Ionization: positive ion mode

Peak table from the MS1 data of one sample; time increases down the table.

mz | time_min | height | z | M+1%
470.466 | 14.85 | 1.3e1 | - | -
270.101 | 14.85 | 1.2e1 | - | -
483.293 | 14.85 | 9.1e0 | - | -
523.499 | 14.85 | 8.6e0 | - | -
605.572 | 14.85 | 8.1e0 | - | -
286.914 | 14.86 | 2.0e1 | - | -
101.504 | 14.86 | 1.3e1 | - | -
580.569 | 14.87 | 1.5e1 | - | -
652.662 | 14.87 | 7.1e0 | - | -
158.972 | 14.87 | 1.7e1 | - | -
544.478 | 14.87 | 1.3e1 | - | -
183.963 | 14.87 | 1.2e1 | - | -
598.475 | 14.87 | 5.9e0 | - | -
577.545 | 14.88 | 6.1e0 | - | -
282.288 | 14.89 | 2.2e1 | - | -
538.531 | 14.91 | 1.6e1 | - | -
270.094 | 14.91 | 1.0e1 | - | -
138.980 | 14.93 | 2.1e1 | - | -
639.139 | 14.93 | 1.1e1 | - | -
314.273 | 14.93 | 7.1e0 | - | -
244.895 | 14.93 | 1.8e1 | - | -
505.252 | 14.93 | 1.7e1 | - | -
650.654 | 14.93 | 1.0e1 | - | -
111.461 | 14.93 | 7.3e0 | - | -
700.662 | 14.93 | 7.1e0 | - | -
484.482 | 14.93 | 7.1e0 | - | -
634.646 | 14.95 | 1.3e1 | - | -
622.640 | 14.95 | 1.3e1 | - | -
113.515 | 14.95 | 1.2e1 | - | -
125.972 | 14.95 | 1.1e1 | - | -
313.903 | 14.96 | 1.5e1 | - | -
580.588 | 14.96 | 1.5e1 | - | -
182.194 | 14.96 | 1.0e1 | - | -
119.960 | 14.96 | 4.3e0 | - | -
468.451 | 14.97 | 1.3e1 | - | -
551.530 | 14.97 | 1.1e1 | - | -
512.529 | 14.97 | 9.1e0 | - | -
522.500 | 14.98 | 1.1e1 | - | -
635.620 | 14.98 | 7.1e0 | - | -
498.498 | 14.98 | 1.1e1 | - | -
100.959 | 14.99 | 2.0e1 | - | -
536.520 | 14.99 | 1.7e1 | - | -
102.512 | 14.99 | 1.5e1 | - | -
632.593 | 14.99 | 1.4e1 | - | -
649.629 | 14.99 | 8.1e0 | - | -
313.272 | 15.00 | 1.9e1 | - | -
494.469 | 15.00 | 1.6e1 | - | -
508.490 | 15.01 | 1.9e1 | - | -
520.488 | 15.01 | 1.5e1 | - | -
156.990 | 15.02 | 1.7e1 | - | -
564.555 | 15.02 | 1.6e1 | - | -
715.185 | 15.02 | 1.2e1 | - | -
458.767 | 15.02 | 1.0e1 | - | -
105.955 | 15.02 | 9.0e0 | - | -
619.592 | 15.02 | 8.1e0 | - | -
110.938 | 15.02 | 7.3e0 | - | -
338.338 | 15.03 | 1.8e1 | - | -
110.520 | 15.03 | 7.1e0 | - | -
138.982 | 15.04 | 3.1e1 | - | -
496.504 | 15.04 | 1.8e1 | - | -
637.309 | 15.04 | 1.7e1 | - | -
100.954 | 15.04 | 1.6e1 | - | -
580.203 | 15.04 | 5.1e0 | - | -
165.991 | 15.04 | 3.3e1 | - | -
241.891 | 15.04 | 3.1e1 | - | -
522.494 | 15.04 | 2.1e1 | - | -
650.666 | 15.04 | 1.5e1 | - | -
674.649 | 15.04 | 8.1e0 | - | -
510.490 | 15.05 | 1.8e1 | - | -
637.682 | 15.05 | 4.1e0 | - | -
244.884 | 15.06 | 2.3e1 | - | -
551.534 | 15.06 | 1.3e1 | - | -
539.180 | 15.06 | 1.0e1 | - | -
672.665 | 15.06 | 7.1e0 | - | -
311.244 | 15.06 | 5.1e0 | - | -
586.535 | 15.07 | 1.1e1 | - | -
660.643 | 15.07 | 1.1e1 | - | -
552.550 | 15.08 | 2.2e1 | - | -
282.900 | 15.08 | 8.3e0 | - | -
105.959 | 15.08 | 7.1e0 | - | -
574.542 | 15.09 | 2.0e1 | - | -
117.963 | 15.09 | 1.9e1 | - | -
124.968 | 15.09 | 1.1e1 | - | -
522.500 | 15.09 | 2.5e1 | - | -
102.507 | 15.09 | 1.6e1 | - | -
554.576 | 15.09 | 1.5e1 | - | -
618.612 | 15.09 | 1.3e1 | - | -
273.177 | 15.09 | 1.2e1 | - | -
137.968 | 15.10 | 1.6e1 | - | -
554.427 | 15.10 | 1.4e1 | - | -
165.994 | 15.11 | 4.1e1 | - | -
114.016 | 15.11 | 2.6e1 | - | -
178.994 | 15.11 | 1.2e1 | - | -
928.225 | 15.12 | 9.1e0 | - | -
102.010 | 15.12 | 6.1e0 | - | -
256.919 | 15.13 | 3.1e1 | - | -
509.496 | 15.13 | 1.3e1 | - | -
282.918 | 15.13 | 1.1e1 | - | -
563.558 | 15.14 | 1.4e1 | - | -
515.351 | 15.14 | 6.1e0 | - | -
